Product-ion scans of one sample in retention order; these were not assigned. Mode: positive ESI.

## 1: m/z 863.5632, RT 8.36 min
|m/z|интенсивность|
|:-:|:-:|
|95.0926|7.1|
|123.1230|6.7|
|147.1291|6.7|
|184.0716|30.6|
|185.0821|13.4|
|186.0781|7.0|
|193.1627|8.4|
|243.2081|7.4|
|263.2337|6.8|
|265.2481|7.2|
|275.1894|7.0|
|389.3842|9.0|
|397.1802|6.4|
|425.1323|6.4|
|521.5021|8.3|
|531.2915|7.7|
|581.3095|6.8|
|601.5128|23.5|
|602.5157|12.6|
|603.1642|6.8|
|603.5319|100.0|
|604.5357|60.9|
|605.5494|96.0|
|606.5383|19.1|
|610.2534|7.8|
|676.5557|8.6|
|687.9135|6.3|
|796.6428|6.7|

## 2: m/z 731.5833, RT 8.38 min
|m/z|интенсивность|
|:-:|:-:|
|149.1340|2.0|
|184.0738|100.0|
|185.0790|3.9|
|265.2536|2.7|
|306.2765|2.0|
|307.2971|2.4|
|308.3049|2.4|
|337.2732|13.9|
|338.2778|4.2|
|339.2873|33.2|
|340.2925|5.8|
|390.2751|3.5|
|392.2895|7.2|
|587.5392|4.5|
|588.5284|2.7|
|589.5490|6.5|
|590.5588|3.1|

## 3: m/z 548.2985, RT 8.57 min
|m/z|интенсивность|
|:-:|:-:|
|84.0830|3.0|
|91.0565|5.7|
|103.0598|6.8|
|104.1393|3.4|
|107.0880|4.4|
|119.0882|100.0|
|119.1097|5.9|
|133.0658|15.6|
|134.0681|10.0|
|135.0826|7.6|
|135.1220|4.0|
|160.0838|2.7|
|173.0258|3.5|
|173.0960|3.7|
|184.0983|3.0|
|243.1105|2.7|
|261.1176|4.4|
|263.1297|17.8|
|275.1693|2.7|
|374.3747|38.8|
|375.3811|5.1|
|392.3936|18.8|
|393.3915|5.6|
|397.1991|2.8|
|416.8133|3.7|
|490.3550|2.8|
|528.3880|3.4|
|546.3932|6.0|

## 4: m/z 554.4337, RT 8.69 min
|m/z|интенсивность|
|:-:|:-:|
|102.0944|8.4|
|115.0365|4.3|
|123.1223|8.3|
|137.0590|6.9|
|175.1165|6.3|
|179.1414|4.3|
|190.1320|5.7|
|194.1208|4.9|
|195.0241|7.2|
|207.0954|5.6|
|215.1207|4.3|
|218.1475|4.3|
|221.1135|4.6|
|223.0632|4.8|
|225.0406|5.8|
|235.0910|6.7|
|265.2206|5.0|
|280.1171|5.5|
|283.2702|46.0|
|284.2686|5.1|
|299.0697|5.4|
|340.3199|100.0|
|341.3224|20.6|
|355.0754|6.7|
|366.3318|6.2|
|371.2164|4.6|
|450.2457|5.2|
|463.3512|4.6|

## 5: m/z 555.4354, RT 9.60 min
|m/z|интенсивность|
|:-:|:-:|
|93.0767|8.3|
|162.1287|6.6|
|163.1133|9.0|
|164.1499|7.4|
|181.1228|30.7|
|182.1264|18.7|
|194.1124|7.6|
|203.0772|7.4|
|203.1045|12.4|
|206.1531|10.4|
|207.1731|6.5|
|208.1327|25.4|
|211.0412|8.4|
|223.0927|7.7|
|234.1155|14.7|
|236.1282|100.0|
|237.1309|25.0|
|237.2188|8.0|
|252.1245|9.1|
|253.1296|8.5|
|255.1618|8.1|
|259.1309|6.5|
|292.1540|9.7|
|311.0953|6.9|
|312.2960|6.5|
|343.2209|9.4|
|446.2526|11.8|
|552.6249|8.7|

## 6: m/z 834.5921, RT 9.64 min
|m/z|интенсивность|
|:-:|:-:|
|86.0998|9.4|
|127.0370|3.4|
|146.9837|11.6|
|184.0742|100.0|
|236.2342|32.9|
|254.2466|12.1|
|264.2677|15.9|
|361.2719|6.8|
|474.4629|18.8|
|475.4642|6.5|
|492.4741|74.1|
|493.4801|30.0|
|494.4756|7.8|
|510.4936|4.9|
|605.5375|4.8|
|649.5185|17.8|
|651.5275|13.7|
|652.5244|3.7|
|653.5427|7.1|
|695.6631|3.6|
|766.5622|3.5|
|773.5116|7.9|
|774.5370|7.7|
|775.5237|6.6|
|816.5825|16.2|
|817.5859|6.0|
|832.5889|16.3|
|834.5968|11.9|

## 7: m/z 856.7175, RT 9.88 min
|m/z|интенсивность|
|:-:|:-:|
|126.0012|3.9|
|158.0907|4.7|
|162.9523|5.2|
|184.0757|100.0|
|185.0769|14.2|
|186.0791|3.2|
|189.1606|6.7|
|262.2527|4.4|
|280.2639|4.1|
|385.2700|9.3|
|506.3526|3.4|
|518.4713|5.0|
|548.2896|4.7|
|655.5400|3.3|
|790.5888|3.5|
|801.5481|3.9|
|852.6898|6.5|
|853.5345|4.1|
|854.6696|4.1|
|854.7432|4.4|
|856.7129|28.4|

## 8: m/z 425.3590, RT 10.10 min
|m/z|интенсивность|
|:-:|:-:|
|107.0927|5.5|
|123.0449|15.4|
|140.9840|10.9|
|163.0671|8.6|
|167.0407|9.4|
|179.1391|7.6|
|229.0780|5.7|
|301.1452|5.9|
|425.3578|100.0|

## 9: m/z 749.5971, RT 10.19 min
|m/z|интенсивность|
|:-:|:-:|
|120.9710|2.2|
|164.0044|2.1|
|184.0741|100.0|
|185.0774|10.0|
|186.0776|2.9|
|292.2927|2.5|
|307.3032|2.0|
|337.2689|2.3|
|361.2735|26.7|
|362.2766|7.7|
|363.2898|3.0|
|387.2911|5.4|
|388.2934|2.6|
|390.2756|5.4|
|392.2926|6.6|
|605.5461|9.1|
|606.5500|3.6|
|609.5266|3.5|
|611.5347|2.9|
|746.5979|5.4|
|747.6129|2.5|

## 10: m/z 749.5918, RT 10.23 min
|m/z|интенсивность|
|:-:|:-:|
|119.0889|2.7|
|121.1043|2.8|
|123.1196|3.0|
|129.0545|4.2|
|133.1078|3.3|
|145.9989|3.1|
|147.1161|2.6|
|164.0125|3.9|
|177.1606|2.5|
|184.0743|100.0|
|185.0765|11.5|
|186.0804|4.6|
|203.1861|2.6|
|292.3035|3.0|
|307.3001|2.8|
|361.2739|39.7|
|362.2768|10.2|
|387.2852|10.8|
|390.2793|7.6|
|392.2876|8.6|
|484.2827|2.6|
|605.5422|7.0|
|606.5612|6.2|
|609.5184|5.1|
|611.5375|5.2|
|704.4669|2.5|
|746.6021|9.7|
|747.6105|7.6|

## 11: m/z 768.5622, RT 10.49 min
|m/z|интенсивность|
|:-:|:-:|
|125.0035|2.5|
|146.9830|5.5|
|184.0739|100.0|
|341.3045|4.6|
|585.5270|2.6|
|627.5338|14.6|
|628.5415|8.3|
|629.5477|2.7|
|707.5024|3.6|
|708.4997|2.1|
|709.5166|4.8|
|729.4848|2.5|
|766.5718|4.6|

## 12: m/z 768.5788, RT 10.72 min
|m/z|интенсивность|
|:-:|:-:|
|146.9836|5.7|
|184.0733|100.0|
|203.1796|2.7|
|341.3065|6.0|
|563.5403|7.0|
|565.5504|2.7|
|586.5176|2.4|
|627.5333|11.6|
|628.5461|6.7|
|709.5167|10.8|
|710.5142|5.4|
|766.5615|3.5|

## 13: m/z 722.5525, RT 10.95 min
|m/z|интенсивность|
|:-:|:-:|
|119.0874|3.0|
|129.0529|2.0|
|184.0738|100.0|
|185.0773|6.3|
|186.0785|2.5|
|228.0928|2.4|
|361.2743|3.2|
|720.5912|6.0|
|722.5535|70.7|

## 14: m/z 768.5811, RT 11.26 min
|m/z|интенсивность|
|:-:|:-:|
|97.1038|2.9|
|111.1154|2.3|
|113.1307|2.9|
|123.1153|2.2|
|131.0827|2.2|
|146.9826|21.0|
|147.1215|3.0|
|164.0090|6.4|
|184.0741|100.0|
|185.0787|6.5|
|197.1458|2.2|
|279.2729|2.3|
|341.3071|5.4|
|364.2836|2.4|
|563.5369|16.2|
|564.5341|3.0|
|585.5226|9.7|
|586.5175|2.2|
|625.4998|2.2|
|627.5262|12.5|
|628.5323|3.7|
|629.5570|5.8|
|707.4858|6.9|
|709.5141|39.4|
|710.5182|19.5|
|711.5177|4.1|
|766.5419|2.6|
|768.5824|27.3|

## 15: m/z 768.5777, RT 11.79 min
|m/z|интенсивность|
|:-:|:-:|
|125.1325|7.8|
|143.0833|7.8|
|146.9844|13.3|
|184.0742|100.0|
|189.1215|7.5|
|195.0068|15.9|
|213.0435|9.1|
|271.0925|8.3|
|314.2722|9.2|
|361.2828|10.9|
|380.2051|6.0|
|411.2508|6.8|
|453.3448|6.2|
|459.2504|9.8|
|527.3743|6.6|
|563.4612|7.5|
|563.5473|22.3|
|577.5205|7.9|
|626.5286|6.0|
|627.5338|22.8|
|628.5585|8.0|
|709.5178|32.9|
|709.5966|9.3|
|711.1964|5.5|
|711.5036|7.1|
|768.5799|22.5|

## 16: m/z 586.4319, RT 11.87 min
|m/z|интенсивность|
|:-:|:-:|
|97.0658|4.9|
|105.0745|5.3|
|108.0143|6.1|
|123.0468|7.4|
|137.0587|11.0|
|151.0784|4.2|
|157.0852|5.1|
|167.0955|3.7|
|211.1429|4.4|
|225.1074|6.1|
|249.1084|4.4|
|255.1230|5.6|
|280.0954|6.2|
|306.1311|9.1|
|326.1536|3.7|
|338.2152|4.2|
|362.1806|16.5|
|395.1797|5.8|
|418.2463|31.0|
|419.2543|4.9|
|431.3751|3.7|
|474.3073|100.0|
|475.3181|16.4|
|476.3131|6.0|
|530.3707|48.1|
|531.3665|14.3|
|532.3738|3.7|
|584.4140|5.0|

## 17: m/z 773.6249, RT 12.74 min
|m/z|интенсивность|
|:-:|:-:|
|87.1037|3.8|
|184.0742|100.0|
|185.0823|4.4|
|186.0838|3.8|
|195.0013|10.0|
|207.0995|5.7|
|297.1628|3.4|
|299.0652|5.1|
|307.2587|3.1|
|307.3066|3.3|
|320.2337|3.5|
|337.2706|3.2|
|361.2692|3.8|
|364.3210|3.2|
|367.1778|3.2|
|419.2418|3.3|
|564.5381|3.9|
|603.5358|4.0|
|611.5467|3.5|
|629.5474|3.6|
|729.4656|4.5|
|730.4841|3.7|
|731.4940|19.0|
|732.5154|6.5|
|769.5863|4.2|
|770.5043|4.2|
|771.5002|3.8|
|771.7222|4.2|

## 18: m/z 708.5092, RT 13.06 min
|m/z|интенсивность|
|:-:|:-:|
|173.1436|3.2|
|184.0742|7.0|
|211.1022|4.8|
|227.0172|3.8|
|239.2020|3.1|
|341.2967|3.2|
|429.2959|4.4|
|439.2083|7.6|
|475.3695|4.2|
|495.2604|55.5|
|495.3659|3.3|
|496.2653|17.0|
|551.3284|89.0|
|551.5300|3.3|
|552.3281|34.2|
|553.3270|7.1|
|553.4017|3.3|
|570.9761|6.4|
|607.3920|84.1|
|608.3922|46.0|
|609.3890|7.4|
|663.4539|100.0|
|664.4524|28.6|
|665.4576|10.2|
|666.4479|5.2|
|667.4948|4.3|
|706.5781|7.0|
|708.5026|6.9|

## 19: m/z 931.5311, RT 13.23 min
|m/z|интенсивность|
|:-:|:-:|
|134.0687|5.6|
|158.9634|6.7|
|184.0742|15.0|
|266.1845|6.7|
|268.1742|5.1|
|271.1475|6.2|
|283.0203|5.4|
|286.9917|42.9|
|305.0087|15.8|
|385.0941|6.3|
|393.1479|6.4|
|422.8826|6.9|
|574.8409|6.0|
|605.3076|4.9|
|627.5271|5.1|
|628.5342|5.6|
|647.2538|5.6|
|653.5777|6.3|
|654.5526|6.5|
|655.5502|7.3|
|720.5828|5.6|
|752.1160|5.0|
|794.6367|5.6|
|796.5219|15.4|
|796.6260|10.1|
|864.7723|6.0|
|928.7021|11.0|
|931.5321|100.0|

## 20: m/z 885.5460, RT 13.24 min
|m/z|интенсивность|
|:-:|:-:|
|81.0754|8.0|
|164.0108|6.1|
|184.0732|42.8|
|184.1106|5.8|
|203.1769|9.3|
|205.1215|5.7|
|221.1227|5.3|
|222.1500|5.9|
|225.1393|7.9|
|267.2690|11.5|
|283.0199|100.0|
|284.0217|5.3|
|301.0244|5.5|
|308.0315|5.4|
|341.3014|18.2|
|600.5093|6.8|
|603.5349|13.8|
|604.5427|13.0|
|605.5464|14.0|
|606.5500|13.1|
|625.5189|9.6|
|627.5302|61.7|
|628.5378|22.9|
|629.5552|11.0|
|747.5026|5.6|
|882.5350|8.2|
|882.7192|5.8|
|885.5506|33.7|

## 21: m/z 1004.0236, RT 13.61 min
|m/z|интенсивность|
|:-:|:-:|
|192.9479|7.0|
|374.9379|5.2|
|383.9421|5.2|
|456.2424|6.4|
|522.1938|7.3|
|641.2938|7.1|
|649.3585|9.2|
|708.7002|5.2|
|713.3961|8.2|
|788.6389|6.1|
|821.1269|5.9|
|850.2000|6.0|
|869.5448|5.2|
|871.8426|5.8|
|879.5700|6.2|
|887.7657|12.1|
|890.9357|7.7|
|899.1512|6.4|
|915.5411|6.3|
|944.0023|100.0|
|944.9975|9.9|
|952.0769|14.4|
|971.9750|6.5|
|983.4025|6.3|
|985.3243|7.0|
|1000.2874|9.2|

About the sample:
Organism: Homo sapiens
Acquired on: maXis
This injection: extract: ethyl acetate and methanol; method: Bruker maXis Impact II, C18 reversed-phase LC-MS/MS; material: sputum; clinical group: cystic fibrosis
Dataset: Longitudinal CF Sputum Samples
Keywords: Cystic Fibrosis
